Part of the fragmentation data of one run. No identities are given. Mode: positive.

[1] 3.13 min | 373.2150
strong (>30%): 133.085 177.112 362.221 362.723 373.212
medium (5-30%): 144.075 155.098 166.089 188.102 199.124 210.115 211.169 221.139 232.128 243.149 254.141 265.163 276.154 363.225 370.734 371.234
weak (<5%): 102.067 211.120 222.141 351.200

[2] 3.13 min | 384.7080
strong (>30%): 373.211 373.714 384.705
medium (5-30%): 111.042 133.085 144.075 166.086 177.108 188.102 210.112 232.129 254.139 276.153 351.202 374.215 374.720 381.722 382.224 382.723 383.193
weak (<5%): 197.107 233.130 261.128 263.145 277.158 298.164 305.161 329.189

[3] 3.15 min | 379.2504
strong (>30%): 362.221 370.736 373.212
medium (5-30%): 133.085 166.087 177.109 210.113 221.135 232.127 254.139 276.153 362.722 363.227 371.234 371.735 373.713 379.248
weak (<5%): 329.184 374.214

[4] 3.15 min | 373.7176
strong (>30%): 133.084 144.074 166.089 188.102 210.116 232.128 254.140 276.160 309.187 362.722 363.227 371.232 373.714
medium (5-30%): 155.095 175.094 189.104 208.138 217.103 221.139 227.028 241.131 243.147 292.160 318.693 345.133 357.134 362.222 362.772

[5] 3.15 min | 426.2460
strong (>30%): 415.224 415.725
medium (5-30%): 133.085 177.112 252.123 274.138 296.150 318.165 349.181 375.198 416.227 416.724 423.207 423.734 424.237 424.738
weak (<5%): 217.101 243.123 285.155 391.195 392.192 393.211 419.219

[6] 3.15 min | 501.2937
strong (>30%): 501.289
medium (5-30%): 111.041 133.084 239.142 243.120 250.144 283.184 294.164 337.103 338.196 349.179 382.221 426.249 448.261 490.269 490.766 499.287 499.781
weak (<5%): 190.133 206.118 215.105 261.112 329.177 331.170 338.113 360.711 375.197 457.768

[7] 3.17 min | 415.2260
strong (>30%): 404.231 404.733 412.744 415.223
medium (5-30%): 133.085 177.112 241.135 252.125 274.137 285.158 296.150 307.173 318.165 347.168 349.182 360.207 393.207 405.234 413.247
weak (<5%): 99.043 111.043 219.120 230.113 263.148 305.153 329.185 391.189 405.734

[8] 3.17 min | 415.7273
strong (>30%): 133.085 252.127 274.139 404.232 404.732 412.745 413.244 415.724
medium (5-30%): 99.043 177.112 230.111 241.133 261.128 263.146 285.165 296.151 305.154 307.172 318.163 331.177 347.162 349.179 382.718 391.192 393.209 405.235 405.734 413.749

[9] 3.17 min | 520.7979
strong (>30%): 510.306 512.280 512.781 520.791
medium (5-30%): 99.045 133.085 155.070 195.126 239.151 241.104 267.128 305.161 393.207 415.180 433.197 434.761 448.267 477.215 501.291 501.790 503.266 509.806 510.807 513.291 517.486 518.241 518.323 518.815

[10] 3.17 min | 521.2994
strong (>30%): 393.203 501.289 509.801 510.309 512.284 512.784 521.297
medium (5-30%): 111.044 133.085 181.049 239.145 305.154 319.151 323.184 343.096 349.188 415.207 437.240 477.226 498.252 501.794 502.299 510.810 513.282 513.783 518.322 518.820 519.174

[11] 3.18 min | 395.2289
strong (>30%): 133.085 177.111 221.137 384.234 384.737 392.748 393.246 395.224
medium (5-30%): 144.076 155.098 166.089 178.112 188.102 199.125 210.115 232.128 243.149 254.141 265.163 276.153 362.220 385.236
weak (<5%): 102.067 175.093 298.167 351.198 353.212 385.738

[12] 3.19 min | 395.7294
strong (>30%): 133.085 166.088 177.111 188.101 210.116 221.137 232.128 243.150 254.141 276.152 384.231 384.736 392.744 395.727
medium (5-30%): 124.078 134.088 144.077 155.097 178.114 199.124 265.164 266.161 298.167 385.238 385.738 393.249 393.713 393.751

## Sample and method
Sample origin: Homo sapiens
Instrument: maXis
Study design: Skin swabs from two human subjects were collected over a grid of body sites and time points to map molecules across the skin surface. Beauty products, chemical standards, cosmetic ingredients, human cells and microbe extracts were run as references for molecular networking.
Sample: material: skin swab
Project: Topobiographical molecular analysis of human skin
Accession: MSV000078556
